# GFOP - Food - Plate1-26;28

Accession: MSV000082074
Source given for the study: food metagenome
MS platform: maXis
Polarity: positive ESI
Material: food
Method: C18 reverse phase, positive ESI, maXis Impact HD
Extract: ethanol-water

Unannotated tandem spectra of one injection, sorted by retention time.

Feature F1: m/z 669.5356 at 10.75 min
strong (>30%): 526.5001 527.5030 544.5092 545.5146
medium (5-30%): 95.0861 145.0984 179.1792 193.1964 271.2458 274.2534 288.2681 334.3163 348.3285 546.5150 667.3983
weak (<5%): 81.0714 257.2271 528.5051

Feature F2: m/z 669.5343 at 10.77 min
strong (>30%): 526.4992 544.5115 545.5150
medium (5-30%): 95.0860 109.1028 179.1808 193.1956 257.2252 271.2435 274.2536 288.2691 334.3106 348.3279 383.3170 527.5014 528.5071 546.5152 651.5272

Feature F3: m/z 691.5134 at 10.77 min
strong (>30%): 691.5138
medium (5-30%): 309.2011 435.2729 603.4607 689.4966
weak (<5%): 148.0141 184.0724 310.2124 335.2166 337.2386 355.2797 383.3153 521.3787 547.4742 566.4929 567.4954 584.5032 604.4562

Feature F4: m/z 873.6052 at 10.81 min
strong (>30%): 873.6021
medium (5-30%): 184.0740 575.5028 679.4639
weak (<5%): 175.1354 186.1243 233.1751 273.1875 331.2145 389.2498 563.3852 703.5814 795.5469 853.5871

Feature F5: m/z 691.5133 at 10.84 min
strong (>30%): 691.5142
medium (5-30%): 281.1725 309.2061 337.2327 411.3546 435.2734 521.3836 522.3828 566.4876 603.4677 688.1360 688.4890 689.4995
weak (<5%): 307.1893 335.2184 355.2864 383.3180 687.7954

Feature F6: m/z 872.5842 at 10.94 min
strong (>30%): 872.5764
medium (5-30%): 184.0727 475.2906 649.4059
weak (<5%): 87.0460 157.1228 200.1212 287.1866 417.2432 533.3303 591.3707 707.4564 708.4504 823.5369 850.0673 869.7043 870.1008 870.5983

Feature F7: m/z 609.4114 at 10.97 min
strong (>30%): 609.4133
medium (5-30%): 236.2368 282.2847 313.2802 383.3176 447.2755 505.3307 606.4844 607.4766

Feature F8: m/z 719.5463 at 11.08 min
strong (>30%): 717.5287 719.5443
medium (5-30%): 309.2051 335.2200 337.2372 717.6011
weak (<5%): 104.1076 117.0889 148.9933 184.0772 383.3147 411.3430 463.3068 575.4977 603.4687 629.4722 631.4891 716.5114

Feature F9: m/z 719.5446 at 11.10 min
strong (>30%): 717.5303 719.5435
medium (5-30%): 309.2066 335.2183 337.2336 463.3055 717.6047
weak (<5%): 184.0732 186.1272 310.2085 383.3250 411.3515 461.2885 464.3152 584.5012 603.4637 631.4986 716.5248

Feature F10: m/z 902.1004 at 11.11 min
strong (>30%): 902.1005
medium (5-30%): 87.0421 475.2924 707.4558 719.5008 899.6108
weak (<5%): 115.0762 200.1219 229.1464 417.2577 533.3325 591.3695 649.4211 765.4883 881.5758 899.1039 899.6951 900.1232

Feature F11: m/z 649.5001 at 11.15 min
strong (>30%): 647.4865 649.5009
medium (5-30%): 293.2104 295.2262 355.2827 421.2936 559.4327
weak (<5%): 265.1794 321.2382 327.2546 356.2878 377.2665 383.3192 419.2818 533.4298 560.4346 561.4539 646.4783

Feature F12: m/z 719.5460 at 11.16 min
strong (>30%): 717.5292 719.5428
medium (5-30%): 309.2068 337.2360 411.3474 463.3022 717.6016
weak (<5%): 132.1007 335.2185 338.2374 383.3164 433.3405 435.2720 464.3085 603.4654 629.4739 631.4937 649.5057

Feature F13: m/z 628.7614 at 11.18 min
strong (>30%): 628.7614
medium (5-30%): 355.2845 383.3116
weak (<5%): 99.0796 327.2537 353.2692 380.2472 381.3015 389.2531 409.2637 438.2926 438.7848 447.2992 505.3351 521.4568 522.4568 563.3701 625.4026

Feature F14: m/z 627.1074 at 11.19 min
strong (>30%): 353.2688 447.2923 624.0386
medium (5-30%): 313.2010 355.2773 380.2461 381.3024 383.3171 389.2544 411.3515 438.2879 497.3308 521.4616 522.4590 563.3756 621.4193 624.3792 625.3085

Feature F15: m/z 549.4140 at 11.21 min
strong (>30%): 262.2530 276.2690 549.4155
medium (5-30%): 95.0846 135.1186 155.1440 183.1734 256.2654 263.2559 280.2642 294.2801 327.2554 355.2812 377.2665 383.3204 411.3535 433.3269 532.4985

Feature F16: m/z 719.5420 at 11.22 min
strong (>30%): 719.5450
medium (5-30%): 309.2022 337.2362 411.3493 549.4148 550.4157 631.4874 716.5170 716.8118 717.1491 717.5317 717.6019
weak (<5%): 184.0752 310.2086 383.3200 412.3504 435.2665 607.5734

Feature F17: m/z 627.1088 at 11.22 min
strong (>30%): 355.2865 624.0347
medium (5-30%): 117.0885 327.2538 351.2224 353.2710 380.2419 383.3155 384.3165 438.2902 447.3008 467.3064 496.3312 505.3361 521.4532 621.4349 624.4194 625.0422

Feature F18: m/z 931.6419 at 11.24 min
strong (>30%): 931.6415
weak (<5%): 117.0920 233.1774 389.2545 417.2531 475.2857 505.3373 533.3348 563.3840 621.4282 649.4113 679.4622 707.4536 737.5010 738.5046 765.4951 795.5585 929.1547

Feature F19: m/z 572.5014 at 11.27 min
strong (>30%): 572.5036
weak (<5%): 437.3551

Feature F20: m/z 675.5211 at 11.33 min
strong (>30%): 673.5064 675.5179
medium (5-30%): 319.2225 321.2395 355.2851 585.4470 587.4644 673.1180
weak (<5%): 265.1767 285.2424 377.2642 383.3159 445.2968 447.3064 672.4974 672.7771

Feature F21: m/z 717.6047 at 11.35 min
strong (>30%): 717.6042
medium (5-30%): 309.2029 335.2190 337.2352 383.3203 411.3478 412.3506 433.3313 549.4150 607.5757 714.5200 715.5143
weak (<5%): 184.0697 629.4733

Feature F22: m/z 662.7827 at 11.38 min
strong (>30%): 662.7797
medium (5-30%): 405.2576 573.4541 659.4968 660.4972

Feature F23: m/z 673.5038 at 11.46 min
strong (>30%): 673.5031
medium (5-30%): 265.1778 319.2289 355.2866 356.2938 545.5102 585.4512
weak (<5%): 95.0830 291.1996 293.2122 320.2262 445.2953 587.4628 588.4668 648.7711 671.4818

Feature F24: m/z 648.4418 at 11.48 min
strong (>30%): 648.4426
medium (5-30%): 447.2934
weak (<5%): 380.2421 380.7552 409.2670 409.7642 438.2882 467.3086 467.8159 505.3390 525.3530 533.3419 563.3760 621.4222 622.4196 632.4295 645.4328 645.6798

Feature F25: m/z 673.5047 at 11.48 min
strong (>30%): 673.5049
medium (5-30%): 319.2279 320.2304 585.4606 586.4520 648.1052 648.4468
weak (<5%): 383.3093 385.2774 417.2589 669.9318 671.4973

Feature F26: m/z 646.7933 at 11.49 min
strong (>30%): 313.2010 331.2011 351.2362 380.2426 389.2531 409.2691 409.7693 438.2914 447.2955 467.3051 467.8125 475.2932 496.3293 505.3439 563.3794 587.4670 621.4103 632.4156

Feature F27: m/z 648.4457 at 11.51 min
strong (>30%): 648.4409
weak (<5%): 175.1320 264.2673 380.2479 389.2449 438.2860 447.2985 448.3078 505.3359 510.3266 525.3492 563.3680 621.4251 622.4240 632.0901 632.4134 645.4739 645.9325

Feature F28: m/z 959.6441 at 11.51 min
strong (>30%): 959.6422
medium (5-30%): 99.0798 591.3785 765.4989 957.1746
weak (<5%): 157.1047 175.1366 233.1706 475.2884 505.3368 649.4138 650.4226 680.4655 707.4670 795.6641 823.5450 957.6628

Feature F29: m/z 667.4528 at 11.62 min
strong (>30%): 667.4520
medium (5-30%): 383.3138 438.2898 526.5043 544.5016 663.5185 664.5186
weak (<5%): 355.2835 380.2515 409.2662 409.3339 467.3090 665.4235 665.5271

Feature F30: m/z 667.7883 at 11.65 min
strong (>30%): 667.7905
medium (5-30%): 383.3161 397.2987 505.3387 544.5104
weak (<5%): 371.2426 380.2440 389.2519 409.2718 438.2919 447.2930 467.3053 467.8049 591.3864 621.4146 646.4289 664.2010

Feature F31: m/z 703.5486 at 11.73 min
strong (>30%): 701.5338 703.5485
medium (5-30%): 293.2102 319.2253 445.2928 613.4781 615.4924 700.5219
weak (<5%): 295.2243 296.2323 320.2377 383.3190 384.3224 409.3273 419.2813 421.2871 577.4457 614.4865

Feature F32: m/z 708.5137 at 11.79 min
strong (>30%): 495.2668 551.3290 552.3362 607.3928 608.3971 663.4567 664.4582
medium (5-30%): 439.2045 496.2723 609.4028 665.4625 705.5475
weak (<5%): 553.3277 577.4471 663.3555 704.5624 706.5628 708.5169

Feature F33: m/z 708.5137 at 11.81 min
strong (>30%): 495.2684 551.3301 552.3331 607.3936 608.3963 663.4563 664.4593
medium (5-30%): 439.2051 496.2709 553.3427 609.4015 665.4648
weak (<5%): 440.2043 497.2781 577.4503 705.5484 708.5139

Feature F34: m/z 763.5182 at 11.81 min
strong (>30%): 101.0707
medium (5-30%): 102.0730 184.0745 623.5021
weak (<5%): 624.5111 761.5733

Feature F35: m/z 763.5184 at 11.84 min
strong (>30%): 101.0710 184.0737
medium (5-30%): 102.0748 623.5051 624.5078 761.5896
weak (<5%): 59.0611 603.4799 607.3950 625.5054 703.5567 760.5001 760.5685 761.5342

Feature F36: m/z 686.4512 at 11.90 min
strong (>30%): 686.4517
medium (5-30%): 649.4131 670.7770 684.4497
weak (<5%): 394.2473 417.2505 525.3486 563.4609 591.3817 671.1216

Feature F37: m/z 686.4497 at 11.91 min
strong (>30%): 686.4524
medium (5-30%): 452.2856 629.4861 671.1143
weak (<5%): 87.0434 229.1424 342.2154 394.2428 433.2999 438.2901 447.3018 475.2899 533.3291 563.3736 591.3773 621.4171 679.4643 683.4380

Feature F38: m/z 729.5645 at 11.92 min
strong (>30%): 685.4377 727.5516 729.5676
medium (5-30%): 319.2267 321.2271 589.4864 590.4882 641.5016 686.4388 687.4465 726.1490 726.4979 726.8087 727.4763
weak (<5%): 291.1927 447.3068 639.4968 727.9692

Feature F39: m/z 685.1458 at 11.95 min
strong (>30%): 157.1181 409.2684 423.2611 438.2894 447.3018 452.2878 467.2962 475.2883 505.3388 525.3492 533.3248 559.5115 563.3777 615.4937 616.5009 649.4222 682.4571 683.4448

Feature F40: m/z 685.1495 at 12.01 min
strong (>30%): 615.4961 616.5016
medium (5-30%): 117.0928 409.2685 438.2842 438.7902 447.2901 467.3150 467.8247 496.3289 505.3362 563.4689 617.5083 679.4597 680.4646 682.1320 682.4627 683.4512

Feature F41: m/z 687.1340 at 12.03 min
strong (>30%): 687.1355
medium (5-30%): 409.2706 685.4344
weak (<5%): 117.0914 233.1762 380.2487 380.7485 389.2505 438.2866 447.2908 467.3091 505.3376 563.3804 563.4654 615.5005 616.5036 621.4141 679.4622

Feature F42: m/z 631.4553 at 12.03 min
strong (>30%): 563.4651 564.4670
medium (5-30%): 565.4644 628.0920 628.7646 629.0912 629.4726
weak (<5%): 90.9824 285.2505

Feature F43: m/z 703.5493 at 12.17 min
strong (>30%): 703.5503
medium (5-30%): 321.2411 447.3132 615.4964 701.5356
weak (<5%): 293.2128 294.2123 319.2232 322.2455 365.2244 383.3199 411.3494 445.2955 533.3414 587.4633 613.4865 616.5130 690.4561

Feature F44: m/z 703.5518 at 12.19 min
strong (>30%): 703.5499
medium (5-30%): 321.2422 447.3098 701.5365
weak (<5%): 293.2109 295.2201 322.2469 383.3185 409.3278 411.3437 448.3172 533.3367 549.4831 587.4694 589.4688 593.5195 615.4985 690.8035

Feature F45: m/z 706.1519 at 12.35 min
strong (>30%): 703.5469 704.5523 706.1532
medium (5-30%): 321.2398 383.3167 409.2691 447.3068 449.3238 467.3034 525.3472 617.5149
weak (<5%): 175.1347 186.1274 293.2069 380.2447 411.3515 438.2869 583.3919

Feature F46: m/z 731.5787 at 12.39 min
strong (>30%): 729.5665 731.5820
medium (5-30%): 319.2260 321.2419 411.3474 641.5084 661.5449 728.4764
weak (<5%): 95.0864 409.3307 453.3882 605.4888 606.4792 662.5432 706.1434 706.8255 728.5660

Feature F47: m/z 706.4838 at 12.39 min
strong (>30%): 703.5502 706.4846
medium (5-30%): 409.2717 438.2903 704.5533
weak (<5%): 175.1334 273.1879 293.2087 321.2384 323.2594 351.2271 380.7608 383.3125 411.3480 438.7944 447.2870 449.3251 563.3828

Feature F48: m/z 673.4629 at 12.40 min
strong (>30%): 605.4771 606.4821
medium (5-30%): 327.2543 349.2388 467.4164 489.3898 603.5073 604.5054 607.4820

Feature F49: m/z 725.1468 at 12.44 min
strong (>30%): 725.1519
medium (5-30%): 149.0009 200.1232 319.2277 409.3291 411.3497 423.7656 597.4855 603.5305 657.5112 685.4409 686.4503 707.4578 709.4708 710.4828 722.4924 722.5660 723.5563

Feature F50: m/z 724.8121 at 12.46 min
strong (>30%): 724.8138
medium (5-30%): 149.0011 319.2210 533.3276 539.8439 597.4948 605.4741 657.5072 658.4941 685.4316 706.5024 709.8199 710.1540 721.1660 721.4873 722.5141 722.5643

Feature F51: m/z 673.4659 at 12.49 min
strong (>30%): 605.4768 606.4821
medium (5-30%): 327.2516 349.2392 383.3150 495.4454 607.4847
weak (<5%): 355.2823 496.4397 669.9396 670.5729 671.5838

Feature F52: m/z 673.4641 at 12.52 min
strong (>30%): 605.4769 606.4788
medium (5-30%): 327.2511 349.2292 495.4391 517.4313 607.4814 669.9358 670.4310 670.5728
weak (<5%): 328.2590 377.2697 383.3203 496.4475 673.4713

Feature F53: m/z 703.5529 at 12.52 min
strong (>30%): 632.4959 703.5510
medium (5-30%): 321.2407 615.4960 633.5040
weak (<5%): 293.2157 375.2563 701.5522

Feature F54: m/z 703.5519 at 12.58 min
strong (>30%): 703.5488
medium (5-30%): 321.2422 447.3058 632.4938
weak (<5%): 209.1080 615.4911 701.5270

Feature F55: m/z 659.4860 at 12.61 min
strong (>30%): 591.4976 592.4993 657.5067
medium (5-30%): 355.2828 377.2669 383.3171 407.3147 429.3044 547.4678 569.4543 593.5085
weak (<5%): 591.3979 593.4562

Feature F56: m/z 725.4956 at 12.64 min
strong (>30%): 725.4933
medium (5-30%): 321.2421 409.3323 447.2990 467.3059 641.5226 657.5120 658.5116 685.4468 722.5556 723.5114 723.5682
weak (<5%): 554.3682 591.4984 686.4369

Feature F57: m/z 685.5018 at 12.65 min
strong (>30%): 617.5132 618.5138
medium (5-30%): 619.5228 683.5148
weak (<5%): 90.9759 409.3383 577.5187 617.4006 620.5261 683.4352

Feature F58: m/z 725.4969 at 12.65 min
strong (>30%): 725.4980
medium (5-30%): 321.2367 409.2699 409.3333 411.3404 447.3026 657.5133 658.5143 685.4326 686.4283 722.5617 723.5126

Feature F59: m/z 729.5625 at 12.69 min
strong (>30%): 725.8336 726.1638 726.5004 729.5645
medium (5-30%): 321.2428 447.3141 685.4370 686.4334 726.8453 727.4630 727.5182 727.9810
weak (<5%): 641.5250 658.5124 727.1926

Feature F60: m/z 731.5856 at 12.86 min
strong (>30%): 729.5667 731.5811
medium (5-30%): 293.2100 319.2255 321.2434 411.3533 475.3508 727.9874
weak (<5%): 184.0761

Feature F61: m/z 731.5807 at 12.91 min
strong (>30%): 731.5839
medium (5-30%): 321.2440 727.9717 728.4759 729.5656

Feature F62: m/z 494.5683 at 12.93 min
strong (>30%): 494.5670
medium (5-30%): 493.2318

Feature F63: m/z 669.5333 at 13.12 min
strong (>30%): 526.4992 544.5095 545.5128
medium (5-30%): 179.1787 257.2277 274.2528 288.2685 348.3261 527.5020 546.5139
weak (<5%): 95.0854 193.1948 271.2426 275.2557 334.3130 349.3299 528.5003 651.5237

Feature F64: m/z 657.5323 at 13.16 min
strong (>30%): 276.2693 334.3120 512.4836 514.4990 530.4948 531.4977 532.5091 533.5116
medium (5-30%): 126.0313 179.1783 257.2259 262.2521 274.2528 277.2720 335.3131 513.4863 515.5002 534.5178
